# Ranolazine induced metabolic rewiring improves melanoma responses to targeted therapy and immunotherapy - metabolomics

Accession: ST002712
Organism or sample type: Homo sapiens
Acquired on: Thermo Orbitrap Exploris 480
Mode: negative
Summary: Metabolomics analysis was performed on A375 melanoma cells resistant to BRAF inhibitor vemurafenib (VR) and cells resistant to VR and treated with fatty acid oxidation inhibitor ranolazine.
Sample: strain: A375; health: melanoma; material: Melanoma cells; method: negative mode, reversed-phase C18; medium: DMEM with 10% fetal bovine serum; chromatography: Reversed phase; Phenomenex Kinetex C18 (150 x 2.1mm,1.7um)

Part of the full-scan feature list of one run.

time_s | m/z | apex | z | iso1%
1 | 83.025 | 2.1e6 | - | -
7 | 83.025 | 2.0e6 | - | -
7 | 116.929 | 9.1e5 | - | -
12 | 83.025 | 2.0e6 | - | -
14 | 116.929 | 9.1e5 | - | -
16 | 83.025 | 1.9e6 | - | -
17 | 83.025 | 2.1e6 | - | -
19 | 83.025 | 2.0e6 | - | -
20 | 83.025 | 1.9e6 | - | -
21 | 83.025 | 2.1e6 | - | -
23 | 83.025 | 1.8e6 | - | -
24 | 83.025 | 1.9e6 | - | -
26 | 116.929 | 9.0e5 | - | -
26 | 234.976 | 7.8e5 | - | -
27 | 83.025 | 2.0e6 | - | -
29 | 83.025 | 1.9e6 | - | -
30 | 116.929 | 9.2e5 | - | -
31 | 83.025 | 2.2e6 | - | -
32 | 78.959 | 3.9e6 | - | -
32 | 579.027 | 1.9e6 | 1 | 17
33 | 505.989 | 1.2e7 | 1 | 10
33 | 320.062 | 5.9e6 | 1 | 12
33 | 191.020 | 4.4e6 | - | -
33 | 302.052 | 2.4e6 | 1 | 13
33 | 280.450 | 1.9e6 | - | -
33 | 280.949 | 1.5e6 | 2 | 50
33 | 184.986 | 3.5e6 | - | -
33 | 133.014 | 3.2e6 | - | -
33 | 174.041 | 2.3e6 | - | -
33 | 303.083 | 2.0e6 | - | -
33 | 269.436 | 8.6e5 | 2 | 43
33 | 78.959 | 4.6e6 | - | -
33 | 268.937 | 1.1e6 | 1 | 5
33 | 284.911 | 1.1e6 | - | -
34 | 191.020 | 5.2e6 | - | -
34 | 338.989 | 1.1e7 | 1 | 7
34 | 133.014 | 7.6e6 | - | -
34 | 482.961 | 7.6e6 | - | -
34 | 174.041 | 5.9e6 | - | -
34 | 426.022 | 5.1e6 | - | -
34 | 565.048 | 4.6e6 | 1 | 18
34 | 302.534 | 3.0e6 | 2 | 21
34 | 481.977 | 2.4e6 | 1 | 11
34 | 210.029 | 2.3e6 | 1 | 4
34 | 288.448 | 9.5e5 | - | -
34 | 282.953 | 7.9e5 | - | -
34 | 402.995 | 8.2e6 | 1 | 10
34 | 606.075 | 6.9e6 | - | -
34 | 78.959 | 5.6e6 | - | -
34 | 96.970 | 5.5e6 | - | -
34 | 402.011 | 1.9e6 | 1 | 10
34 | 442.017 | 1.7e6 | 1 | 13
34 | 613.140 | 1.0e6 | 1 | 23
35 | 96.970 | 4.4e7 | - | -
35 | 210.029 | 2.2e6 | 1 | 5
35 | 83.025 | 2.0e6 | - | -
35 | 521.983 | 1.9e6 | 1 | 12
35 | 483.965 | 8.1e5 | - | -
35 | 188.056 | 2.1e6 | - | -
35 | 607.078 | 1.3e6 | - | -
36 | 133.014 | 2.7e7 | - | -
36 | 78.959 | 1.3e7 | - | -
36 | 134.895 | 2.3e6 | - | -
36 | 405.982 | 1.4e6 | - | -
36 | 308.006 | 9.2e5 | - | -
36 | 136.892 | 7.8e5 | - | -
36 | 96.970 | 7.1e7 | - | -
36 | 184.986 | 8.6e6 | - | -
36 | 115.004 | 1.6e6 | 1 | 7
36 | 166.975 | 1.0e6 | - | -
36 | 133.014 | 3.9e7 | 1 | 4
36 | 191.020 | 2.8e7 | - | -
36 | 174.041 | 2.7e7 | - | -
36 | 78.959 | 1.7e7 | - | -
36 | 158.925 | 1.4e6 | - | -
36 | 282.963 | 1.4e6 | - | -
36 | 147.030 | 1.0e6 | - | -
37 | 89.024 | 2.4e6 | - | -
37 | 194.946 | 7.3e7 | - | -
37 | 176.936 | 5.0e7 | 1 | 0
37 | 134.943 | 8.9e6 | - | -
37 | 168.043 | 8.9e5 | - | -
37 | 306.077 | 2.1e6 | 1 | 17
37 | 603.966 | 1.8e6 | 1 | 12
37 | 132.030 | 1.3e6 | - | -
37 | 173.009 | 9.9e5 | - | -
37 | 145.014 | 7.7e5 | - | -
37 | 191.020 | 3.8e7 | 1 | 6
37 | 292.923 | 2.5e7 | - | -
37 | 188.056 | 6.9e6 | 1 | 12
37 | 390.900 | 5.7e6 | - | -
37 | 168.991 | 4.8e6 | - | -
37 | 266.968 | 4.2e6 | - | -
37 | 202.079 | 3.3e6 | 1 | 16
37 | 111.009 | 2.6e6 | - | -
37 | 175.044 | 2.1e6 | - | -
37 | 259.022 | 1.9e6 | 1 | 11
37 | 488.877 | 1.7e6 | - | -
37 | 196.951 | 1.5e6 | - | -
37 | 356.999 | 1.0e6 | - | -
37 | 364.945 | 9.0e5 | - | -
37 | 586.854 | 7.7e5 | - | -
38 | 132.946 | 3.8e7 | - | -
38 | 475.989 | 3.2e6 | - | -
38 | 244.023 | 2.9e6 | 1 | 5
38 | 573.966 | 2.4e6 | - | -
38 | 378.013 | 1.4e6 | - | -
38 | 227.399 | 1.3e6 | - | -
38 | 671.944 | 1.2e6 | - | -
38 | 102.056 | 8.6e5 | - | -
38 | 769.920 | 7.8e5 | - | -
38 | 96.970 | 2.1e8 | - | -
38 | 78.959 | 2.5e7 | - | -
38 | 146.046 | 2.4e7 | 1 | 6
38 | 280.036 | 2.1e6 | 1 | 7
38 | 171.006 | 2.0e6 | - | -
38 | 128.035 | 1.5e6 | - | -
38 | 134.943 | 1.9e7 | - | -
38 | 216.928 | 9.0e6 | - | -
38 | 308.099 | 8.4e6 | 1 | 9
38 | 314.905 | 6.3e6 | - | -
38 | 198.918 | 3.4e6 | - | -
38 | 117.019 | 2.7e6 | - | -
38 | 168.043 | 2.3e6 | - | -
38 | 218.035 | 2.1e6 | - | -
38 | 98.974 | 1.9e6 | - | -
38 | 154.928 | 1.9e7 | - | -
38 | 212.887 | 9.6e6 | - | -
38 | 156.925 | 6.9e6 | - | -
38 | 214.884 | 6.2e6 | - | -
38 | 332.846 | 2.2e6 | - | -
38 | 165.837 | 1.4e6 | - | -
38 | 136.918 | 1.4e6 | - | -
38 | 163.840 | 1.4e6 | - | -
38 | 334.843 | 1.4e6 | - | -
38 | 392.801 | 1.2e6 | - | -
38 | 390.804 | 1.2e6 | - | -
39 | 94.925 | 6.2e7 | - | -
39 | 215.033 | 1.3e7 | 1 | 5
39 | 270.845 | 4.1e6 | - | -
39 | 272.843 | 3.9e6 | - | -
39 | 330.801 | 3.6e6 | - | -
39 | 328.804 | 2.6e6 | - | -
39 | 388.760 | 2.6e6 | - | -
39 | 234.869 | 2.3e6 | - | -
39 | 390.757 | 1.8e6 | - | -
39 | 332.798 | 1.7e6 | - | -
39 | 528.656 | 1.6e6 | - | -
39 | 204.004 | 1.5e6 | - | -
39 | 162.842 | 1.1e6 | - | -
39 | 92.928 | 9.3e7 | - | -
39 | 268.801 | 2.8e7 | - | -
39 | 270.798 | 1.7e7 | - | -
39 | 266.804 | 1.6e7 | - | -
39 | 89.024 | 1.3e7 | 1 | 5
39 | 152.884 | 9.6e6 | - | -
39 | 150.887 | 9.5e6 | - | -
39 | 210.842 | 8.5e6 | - | -
39 | 326.760 | 7.2e6 | - | -
39 | 208.845 | 6.9e6 | - | -
39 | 502.633 | 6.6e6 | - | -
39 | 444.674 | 6.0e6 | - | -
39 | 328.757 | 5.9e6 | - | -
39 | 442.677 | 5.5e6 | - | -
39 | 272.795 | 5.5e6 | - | -
39 | 500.636 | 4.8e6 | - | -
39 | 386.715 | 4.7e6 | - | -
39 | 384.718 | 4.6e6 | - | -
39 | 504.630 | 4.5e6 | - | -
39 | 560.591 | 4.0e6 | - | -
39 | 212.839 | 3.9e6 | - | -
39 | 446.671 | 3.8e6 | - | -
39 | 324.763 | 3.6e6 | - | -
39 | 154.881 | 3.2e6 | - | -
39 | 388.712 | 2.6e6 | - | -
39 | 330.754 | 2.3e6 | - | -
39 | 564.585 | 2.2e6 | - | -
39 | 468.700 | 2.1e6 | - | -
39 | 382.721 | 2.1e6 | - | -
39 | 440.680 | 2.0e6 | - | -
39 | 284.775 | 1.8e6 | - | -
39 | 352.783 | 1.7e6 | - | -
39 | 386.763 | 1.7e6 | - | -
39 | 236.866 | 1.6e6 | - | -
39 | 292.827 | 1.4e6 | - | -
39 | 294.825 | 1.3e6 | - | -
39 | 350.786 | 1.2e6 | - | -
39 | 470.697 | 1.2e6 | - | -
39 | 410.742 | 1.2e6 | - | -
39 | 286.772 | 1.2e6 | - | -
39 | 282.778 | 1.1e6 | - | -
39 | 412.739 | 9.7e5 | - | -
39 | 354.780 | 8.5e5 | - | -
39 | 116.972 | 8.6e6 | 1 | 5
39 | 102.957 | 3.8e6 | - | -
39 | 292.845 | 3.6e6 | - | -
39 | 290.848 | 2.6e6 | - | -
39 | 234.887 | 1.6e6 | - | -
39 | 276.833 | 1.4e6 | - | -
40 | 89.024 | 1.6e7 | 1 | 4
40 | 328.059 | 3.5e6 | - | -
40 | 316.890 | 3.2e6 | - | -
40 | 146.983 | 3.2e6 | - | -
40 | 314.893 | 3.0e6 | - | -
40 | 256.934 | 2.3e6 | - | -
40 | 396.896 | 2.0e6 | - | -
40 | 398.893 | 2.0e6 | - | -
40 | 386.017 | 1.7e6 | - | -
40 | 258.931 | 1.6e6 | - | -
40 | 300.877 | 1.5e6 | - | -
40 | 157.012 | 1.5e6 | - | -
40 | 294.842 | 1.5e6 | - | -
40 | 302.874 | 1.4e6 | - | -
40 | 148.980 | 1.3e6 | - | -
40 | 232.890 | 1.3e6 | - | -
40 | 242.918 | 1.2e6 | - | -
40 | 318.887 | 9.3e5 | - | -
40 | 382.880 | 9.2e5 | - | -
40 | 75.009 | 9.0e5 | - | -
40 | 306.077 | 1.0e7 | 1 | 11
40 | 338.937 | 3.5e6 | 1 | 6
40 | 104.954 | 2.6e6 | - | -
40 | 420.940 | 2.4e6 | - | -
40 | 178.973 | 2.1e6 | - | -
40 | 324.922 | 1.8e6 | - | -
40 | 422.937 | 1.5e6 | - | -
40 | 406.925 | 1.4e6 | - | -
40 | 118.051 | 1.3e6 | - | -
40 | 176.010 | 1.2e6 | - | -
40 | 417.037 | 1.1e6 | - | -
40 | 504.940 | 1.0e6 | - | -
40 | 258.913 | 1.0e6 | - | -
40 | 335.034 | 1.0e6 | - | -
40 | 170.044 | 9.8e5 | - | -
40 | 408.922 | 9.0e5 | - | -
40 | 410.062 | 8.7e5 | - | -
40 | 488.928 | 8.0e5 | - | -
40 | 362.982 | 7.9e6 | 1 | 8
40 | 280.979 | 5.8e6 | 1 | 7
40 | 444.985 | 5.6e6 | 1 | 10
40 | 181.072 | 4.3e6 | 1 | 7
40 | 348.966 | 3.6e6 | 1 | 8
40 | 526.988 | 3.1e6 | 1 | 14
40 | 430.969 | 2.7e6 | - | -
40 | 266.963 | 2.4e6 | - | -
40 | 282.958 | 1.9e6 | - | -
40 | 512.972 | 1.7e6 | - | -
40 | 502.944 | 1.6e6 | - | -
40 | 198.976 | 1.5e6 | - | -
40 | 594.975 | 1.4e6 | - | -
40 | 364.961 | 1.3e6 | 1 | 10
40 | 584.947 | 1.2e6 | - | -
40 | 260.976 | 1.0e6 | - | -
40 | 186.038 | 9.5e5 | - | -
40 | 164.957 | 9.2e5 | - | -
40 | 432.966 | 8.2e5 | - | -
40 | 217.048 | 7.9e5 | - | -
40 | 334.951 | 7.8e5 | - | -
40 | 608.991 | 1.7e6 | 1 | 17
40 | 88.040 | 1.2e6 | - | -
41 | 141.017 | 5.3e7 | - | -
41 | 662.102 | 1.3e6 | 1 | 18
41 | 218.103 | 9.9e6 | 1 | 10
41 | 180.067 | 8.3e6 | - | -
41 | 198.075 | 8.0e6 | 1 | 5
41 | 116.072 | 4.9e6 | - | -
41 | 89.024 | 2.5e6 | - | -
41 | 362.081 | 2.4e6 | - | -
41 | 300.107 | 2.2e6 | - | -
41 | 280.078 | 2.0e6 | - | -
41 | 184.059 | 1.9e6 | - | -
41 | 444.084 | 1.9e6 | 1 | 15
41 | 188.046 | 1.9e6 | - | -
41 | 262.070 | 1.7e6 | - | -
41 | 403.556 | 1.2e6 | - | -
41 | 526.087 | 1.2e6 | - | -
41 | 230.047 | 1.1e6 | - | -
41 | 382.110 | 1.1e6 | - | -
41 | 215.092 | 9.6e5 | - | -
41 | 148.044 | 9.4e5 | - | -
41 | 248.054 | 8.5e5 | - | -
41 | 608.090 | 8.5e5 | - | -
41 | 348.065 | 8.3e5 | - | -
41 | 286.091 | 7.9e5 | - | -
42 | 127.001 | 2.3e7 | 1 | 3
42 | 212.090 | 9.5e6 | 1 | 11
42 | 142.020 | 3.5e6 | - | -
42 | 376.097 | 2.3e6 | - | -
42 | 294.094 | 2.0e6 | 1 | 13
42 | 458.100 | 1.9e6 | - | -
42 | 540.103 | 1.3e6 | - | -
42 | 622.106 | 8.0e5 | - | -
42 | 112.986 | 3.0e6 | - | -
42 | 320.997 | 1.1e6 | - | -
42 | 690.994 | 1.1e6 | 1 | 27
42 | 446.964 | 7.9e5 | - | -
42 | 305.023 | 3.0e7 | 1 | 9
42 | 387.026 | 2.7e7 | 1 | 9
42 | 469.029 | 1.8e7 | - | -
42 | 223.020 | 1.4e7 | 1 | 7
42 | 551.032 | 1.2e7 | 1 | 15
42 | 373.010 | 1.2e7 | 1 | 9
42 | 291.007 | 1.2e7 | 1 | 7
42 | 455.014 | 9.0e6 | 1 | 12
42 | 537.017 | 7.2e6 | 1 | 17
42 | 633.035 | 7.1e6 | 1 | 17
42 | 619.020 | 4.6e6 | - | -
42 | 209.004 | 4.2e6 | 1 | 6
42 | 715.039 | 3.8e6 | 1 | 20
42 | 701.023 | 3.0e6 | - | -
42 | 440.998 | 2.5e6 | - | -
42 | 276.992 | 2.3e6 | 1 | 8
42 | 485.003 | 2.2e6 | 1 | 11
42 | 403.000 | 2.1e6 | 1 | 16
42 | 567.006 | 1.8e6 | 1 | 25
42 | 470.988 | 1.5e6 | 1 | 13
42 | 649.010 | 1.5e6 | 1 | 17
42 | 797.042 | 1.3e6 | - | -
42 | 552.991 | 1.1e6 | - | -
42 | 634.994 | 1.1e6 | - | -
42 | 99.006 | 9.4e5 | - | -
42 | 388.984 | 9.0e5 | - | -
42 | 731.013 | 8.6e5 | - | -
43 | 141.017 | 8.6e7 | - | -
43 | 358.995 | 2.7e6 | 1 | 11
43 | 523.001 | 2.0e6 | 1 | 16
43 | 687.007 | 9.7e5 | 1 | 19
43 | 470.033 | 2.3e6 | 1 | 23
43 | 605.004 | 1.5e6 | 1 | 19
43 | 164.072 | 8.9e5 | - | -
43 | 157.123 | 8.1e5 | - | -
44 | 141.017 | 7.5e7 | 1 | 5
44 | 112.986 | 2.6e6 | - | -
44 | 116.973 | 2.7e6 | - | -
44 | 739.000 | 1.2e6 | - | -
44 | 821.003 | 8.2e5 | - | -
45 | 99.006 | 2.9e6 | - | -
45 | 113.022 | 1.1e6 | - | -
46 | 413.003 | 1.5e6 | - | -
46 | 180.067 | 1.3e6 | - | -
46 | 724.984 | 9.3e5 | 1 | 24
46 | 248.997 | 8.3e5 | - | -
46 | 142.020 | 2.8e6 | - | -
46 | 656.997 | 1.9e6 | 1 | 22
47 | 345.016 | 4.4e6 | 1 | 9
47 | 427.019 | 2.9e6 | 1 | 12
47 | 574.994 | 2.5e6 | - | -
47 | 112.986 | 2.0e6 | - | -
47 | 509.022 | 1.7e6 | 1 | 18
47 | 495.006 | 9.9e5 | - | -
47 | 331.000 | 1.6e6 | - | -
47 | 560.978 | 1.5e6 | 1 | 16
47 | 642.981 | 1.2e6 | 1 | 20
47 | 478.975 | 1.1e6 | 1 | 16
47 | 263.013 | 3.0e6 | 1 | 6
47 | 492.991 | 2.0e6 | - | -
48 | 614.986 | 7.9e5 | - | -
48 | 532.983 | 8.4e5 | 1 | 14
48 | 396.972 | 1.1e6 | 1 | 14
49 | 127.001 | 1.4e7 | - | -
49 | 99.006 | 3.8e6 | 1 | 3
49 | 181.009 | 3.3e6 | - | -
49 | 410.987 | 2.2e6 | 1 | 12
49 | 450.980 | 7.7e5 | - | -
49 | 166.994 | 8.1e5 | - | -
50 | 83.025 | 1.9e6 | - | -
51 | 246.981 | 2.2e6 | - | -
51 | 328.984 | 1.9e6 | - | -
51 | 314.969 | 8.8e5 | - | -
51 | 286.974 | 8.2e5 | - | -
51 | 84.991 | 7.7e5 | - | -
51 | 141.017 | 3.0e7 | - | -
53 | 83.025 | 2.5e6 | - | -
54 | 232.966 | 1.0e6 | 1 | 5
54 | 130.087 | 8.3e5 | - | -
54 | 142.020 | 7.7e5 | - | -
55 | 204.971 | 1.0e6 | - | -
56 | 181.009 | 1.8e6 | - | -
57 | 127.001 | 5.5e6 | - | -
58 | 141.017 | 1.5e7 | - | -
59 | 181.009 | 1.2e6 | - | -
61 | 181.009 | 9.2e5 | - | -
61 | 127.001 | 4.8e6 | - | -
64 | 127.001 | 4.3e6 | - | -
65 | 83.025 | 2.2e6 | - | -
65 | 141.017 | 9.4e6 | - | -
67 | 127.001 | 3.7e6 | - | -
67 | 83.025 | 2.1e6 | - | -
68 | 83.025 | 2.4e6 | - | -
70 | 164.072 | 9.6e5 | - | -
70 | 127.001 | 3.3e6 | - | -
73 | 83.025 | 2.0e6 | - | -
74 | 127.001 | 2.7e6 | - | -
76 | 83.025 | 2.0e6 | - | -
78 | 164.072 | 1.0e6 | - | -
78 | 83.025 | 2.1e6 | - | -
82 | 83.025 | 2.1e6 | - | -
84 | 116.929 | 9.3e5 | - | -
84 | 83.025 | 2.0e6 | - | -
84 | 127.001 | 1.8e6 | - | -
